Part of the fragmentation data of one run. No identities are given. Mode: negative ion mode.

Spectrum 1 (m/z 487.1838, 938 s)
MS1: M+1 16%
Ion m/z|Rel. Int.
73.0397|70
85.0398|6
86.9502|4
173.0585|12
249.2763|5
259.1068|100
406.9987|5
467.0028|6
468.4290|4
487.1837|62

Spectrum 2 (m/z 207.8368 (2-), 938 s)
Ion m/z|Rel. Int.
125.8724|53
127.8695|100
157.8624|13
159.8596|27
161.8848|7
162.8385|41
163.8465|41
207.8369|6
219.2821|3

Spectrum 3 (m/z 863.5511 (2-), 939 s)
Ion m/z|Rel. Int.
60.9489|69
60.9524|61
77.2925|38
94.2193|42
99.9628|37
120.3750|42
140.3533|44
149.4105|34
213.0145|67
397.1135|44
628.6362|50
708.8551|100

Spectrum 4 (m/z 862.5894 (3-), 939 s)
Ion m/z|Rel. Int.
218.9946|100
435.0165|22

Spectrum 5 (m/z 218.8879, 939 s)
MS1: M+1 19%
Ion m/z|Rel. Int.
61.9873|24
129.8668|9
130.8875|13
132.9892|14
142.8981|14
154.9916|12
158.8928|14
160.8416|97
169.8831|10
170.9873|33
171.0059|9
172.8835|12
174.9896|70
175.0361|16
178.9929|42
179.0083|10
184.8755|11
190.9922|31
198.9818|37
198.9996|55
199.0171|14
201.8348|49
202.8864|16
215.9252|100

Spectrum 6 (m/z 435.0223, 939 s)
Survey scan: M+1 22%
Ion m/z|Rel. Int.
215.8974|1
215.9225|4
307.0011|1
327.0058|2
347.0110|2
354.9914|1
367.0190|1
374.9891|1
395.0076|1
415.0226|2
435.0233|100

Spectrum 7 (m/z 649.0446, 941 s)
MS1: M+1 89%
Ion m/z|Rel. Int.
213.0140|3
218.1381|5
327.0045|1
367.0194|2
387.0235|2
434.0284|1
435.0230|21
580.0512|1
629.0406|3
649.0463|100

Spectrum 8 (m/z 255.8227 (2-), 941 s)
Ion m/z|Rel. Int.
219.8455|100

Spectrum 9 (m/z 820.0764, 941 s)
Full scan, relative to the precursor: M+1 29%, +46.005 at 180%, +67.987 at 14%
Ion m/z|Rel. Int.
60.9443|23
60.9474|17
158.9069|13
159.0441|12
170.0215|14
281.2504|13
702.1447|26
820.0779|100

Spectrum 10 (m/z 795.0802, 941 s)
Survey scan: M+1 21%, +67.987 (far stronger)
Ion m/z|Rel. Int.
60.9438|55
213.0152|41
388.8910|39
694.4026|34
702.0900|41
715.4167|31
795.0787|100

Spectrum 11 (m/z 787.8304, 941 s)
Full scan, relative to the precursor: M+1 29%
Ion m/z|Rel. Int.
60.9407|32
60.9439|71
281.2503|35
283.2652|66
355.3108|31
472.3550|28
702.1660|45
787.8253|100

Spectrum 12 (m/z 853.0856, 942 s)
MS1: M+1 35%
Ion m/z|Rel. Int.
60.9446|26
192.0709|12
213.0142|18
416.2434|14
701.9872|17
853.0881|100

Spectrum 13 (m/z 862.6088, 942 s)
Ion m/z|Rel. Int.
60.9511|58
60.9541|27
213.0146|45
284.9846|30
301.7142|60
392.1850|31
490.1365|26
710.5570|100

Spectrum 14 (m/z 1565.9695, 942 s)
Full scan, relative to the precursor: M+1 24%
Ion m/z|Rel. Int.
150.3166|13
151.7779|13
194.1331|13
215.3022|81
215.3289|100
272.9442|14
301.7036|31
1105.3828|17

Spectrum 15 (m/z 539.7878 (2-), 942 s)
Ion m/z|Rel. Int.
60.9492|28
62.7881|13
64.4475|15
65.8434|13
71.3907|14
74.3885|12
81.1505|13
102.9480|36
112.3683|12
118.9428|17
143.6746|14
146.9381|100
162.9333|21
174.8789|32
187.9421|33
190.9284|49
218.8699|30
236.8794|32
280.8698|42
299.2061|13
301.7098|23
411.0020|14
417.4687|14
445.8743|14
451.0228|13

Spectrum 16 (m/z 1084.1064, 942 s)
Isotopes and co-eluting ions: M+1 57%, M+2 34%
Ion m/z|Rel. Int.
326.9049|34
703.2524|37
704.2330|89
1084.0980|100

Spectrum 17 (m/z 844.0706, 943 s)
Ion m/z|Rel. Int.
99.8975|14
215.9384|54
215.9651|100
231.0607|14
293.1572|14
362.0799|17
844.0722|17

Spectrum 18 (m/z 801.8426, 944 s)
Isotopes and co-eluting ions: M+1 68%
Ion m/z|Rel. Int.
60.9433|62
146.8671|25
212.0663|25
527.8600|21
667.0482|28
701.8729|37
801.8418|100

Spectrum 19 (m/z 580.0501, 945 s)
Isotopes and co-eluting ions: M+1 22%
Ion m/z|Rel. Int.
170.0162|1
182.9427|1
215.7642|6
274.2669|1
288.2190|1
347.0237|1
367.0356|8
491.0450|2
511.0542|1
544.5937|1
559.0352|2
560.0444|2
580.0503|100

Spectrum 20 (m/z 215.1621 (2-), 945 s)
Ion m/z|Rel. Int.
60.5910|11
61.8652|6
68.9949|9
79.6268|8
116.9949|10
125.8724|100
128.9949|19
134.4615|8
153.1278|9
157.8628|31
159.0423|11
164.9967|8
166.9924|42
167.0095|8
171.1021|14
172.6625|7
175.0006|7
182.8596|63
193.9555|6
194.9878|68
195.0062|15
197.1189|15
215.1658|8
219.1016|29
233.7041|6

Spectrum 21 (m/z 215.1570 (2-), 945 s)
Ion m/z|Rel. Int.
60.5894|7
60.5926|10
61.9874|11
74.6170|8
82.4606|9
116.9947|10
122.8935|9
125.8727|100
128.9954|20
153.1280|10
157.8624|36
159.0427|14
166.9925|39
182.8587|77
183.8172|9
194.9877|81
195.0070|20
219.0982|33
229.1982|8

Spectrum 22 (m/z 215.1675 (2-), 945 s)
Ion m/z|Rel. Int.
53.7930|6
60.5897|8
71.5731|7
78.4678|8
99.9251|7
116.9955|16
119.0526|7
125.8725|100
128.9953|17
143.7096|7
153.1280|14
157.8628|40
159.0428|16
166.9925|44
170.8710|8
171.1025|8
175.0551|8
182.8595|86
194.9874|70
195.0072|19
197.1190|14
215.1653|13
219.0873|32
224.9579|7

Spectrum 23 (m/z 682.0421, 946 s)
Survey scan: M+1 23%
Ion m/z|Rel. Int.
73.0061|3
92.9948|4
140.1180|3
143.0108|23
209.7990|3
213.0139|34
218.9701|15
231.1190|4
239.0106|3
453.0334|100
650.0507|10
682.0445|52

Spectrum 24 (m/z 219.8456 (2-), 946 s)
Ion m/z|Rel. Int.
60.5970|1
129.8665|1
160.8415|8
184.8757|1
201.8348|2
201.8792|1
202.8866|1
219.8455|100

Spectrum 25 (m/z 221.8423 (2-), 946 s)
Ion m/z|Rel. Int.
99.9250|1
115.9197|1
118.8987|2
121.0286|1
132.9144|1
141.8669|1
147.9026|1
154.9924|1
162.8386|13
176.8366|7
176.9043|1
177.0354|1
177.9127|1
186.8727|1
201.8801|1
203.8319|3
203.8755|1
204.8841|2
218.0357|2
219.8462|1
221.8425|100

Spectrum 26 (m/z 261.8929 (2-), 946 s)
Ion m/z|Rel. Int.
60.9508|3
99.9248|12
153.8680|15
160.8417|100
162.8386|6
184.8762|3
201.8351|2
202.8875|4
210.8922|10
219.8455|66
220.8533|4
223.8391|37
224.9078|4
225.7995|14
225.8350|9
228.9028|14
242.9189|14
243.8089|15
246.8689|26
261.8928|38

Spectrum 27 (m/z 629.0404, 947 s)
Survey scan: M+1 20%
Ion m/z|Rel. Int.
89.8704|1
140.0228|1
501.0118|2
609.0333|2
629.0396|100

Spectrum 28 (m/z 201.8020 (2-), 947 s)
Ion m/z|Rel. Int.
159.8934|9
164.8356|100
166.8327|31
201.8019|86
219.8457|2

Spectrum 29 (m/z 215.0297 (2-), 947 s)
Ion m/z|Rel. Int.
53.4875|6
54.3278|7
59.0130|8
60.0619|8
60.9464|9
65.3349|8
78.9180|8
97.8246|6
116.9946|11
117.2772|8
125.8725|87
128.9952|28
142.5325|7
153.1280|11
157.8624|25
159.0420|17
164.9948|9
166.9922|51
167.0078|9
175.0007|8
182.8590|100
194.9873|86
195.0072|23
197.1188|11
219.0660|8
219.0974|12
233.5545|8

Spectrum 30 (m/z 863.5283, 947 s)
Ion m/z|Rel. Int.
60.9470|100
103.9007|38
110.9971|37
147.9717|35
189.0156|40
213.0140|78
275.1371|39
703.2031|80
741.3160|56
754.3966|48

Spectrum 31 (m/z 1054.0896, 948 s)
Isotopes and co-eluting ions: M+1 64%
Ion m/z|Rel. Int.
74.0412|11
154.9001|13
306.2619|12
703.2670|30
846.0208|12
1054.0951|100

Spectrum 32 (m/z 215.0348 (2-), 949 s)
Ion m/z|Rel. Int.
54.8269|6
59.0128|8
60.8560|20
62.5991|9
78.9180|7
84.0204|7
96.9594|8
99.9243|7
125.8725|88
128.9950|20
153.1272|16
157.8618|35
159.0420|17
166.9923|48
167.0082|10
171.1024|9
182.8590|100
194.9875|86
195.0067|21
215.0326|10

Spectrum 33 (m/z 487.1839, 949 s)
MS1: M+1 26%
Ion m/z|Rel. Int.
60.9457|13
73.0397|82
75.8750|4
85.0399|11
140.1622|4
173.0588|12
247.0218|6
259.1067|100
446.9916|6
487.1838|57

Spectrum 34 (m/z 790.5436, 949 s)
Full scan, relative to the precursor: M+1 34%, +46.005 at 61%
Ion m/z|Rel. Int.
64.0143|19
78.9581|29
218.1030|100
255.2334|19
283.2690|31
318.9962|19
327.2359|29
467.0616|22

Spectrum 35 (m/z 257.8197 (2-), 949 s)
Ion m/z|Rel. Int.
218.0979|3
219.8455|44
221.8424|100
257.8195|3

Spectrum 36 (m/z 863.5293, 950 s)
Ion m/z|Rel. Int.
95.1167|16
96.8647|17
213.0148|31
215.9145|84
215.9417|100
301.7037|21
361.6687|17
599.5497|19

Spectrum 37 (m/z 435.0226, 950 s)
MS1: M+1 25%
Ion m/z|Rel. Int.
215.8801|1
215.9104|3
215.9444|1
288.9919|1
298.8049|1
327.0047|2
328.9875|1
347.0106|2
367.0188|1
374.9901|1
381.8529|1
395.0084|1
415.0249|2
435.0233|100

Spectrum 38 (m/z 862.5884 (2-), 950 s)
Ion m/z|Rel. Int.
60.9513|45
64.9686|26
135.7066|25
165.4652|24
177.9063|27
183.3357|24
213.0152|59
274.8599|31
301.6526|100
368.0224|23
708.4084|62
794.3947|26

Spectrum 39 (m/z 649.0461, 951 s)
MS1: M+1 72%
Ion m/z|Rel. Int.
60.9452|3
88.9943|1
213.0143|4
261.9254|1
347.0108|2
367.0159|2
387.0239|2
435.0229|21
521.0223|2
541.0334|1
580.0554|3
629.0397|3
629.1514|1
649.0458|100

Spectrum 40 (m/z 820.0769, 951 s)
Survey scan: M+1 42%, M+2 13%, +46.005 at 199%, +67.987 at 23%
Ion m/z|Rel. Int.
60.9442|22
60.9472|31
73.9446|14
110.8850|14
134.0060|13
213.0130|15
381.0625|15
639.4385|16
820.0740|100

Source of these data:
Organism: Danio rerio
MS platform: Thermo Q Exactive HF-X Orbitrap
Sample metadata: time: 4 weeks; material: muscle; method: reversed phase C18, positive/negative switching, lipidomics; genotype: wild type; chromatography: Reversed phase; ACQUITY UPLC BEH C18 (100 x 2.1mm,1.7um)
Title: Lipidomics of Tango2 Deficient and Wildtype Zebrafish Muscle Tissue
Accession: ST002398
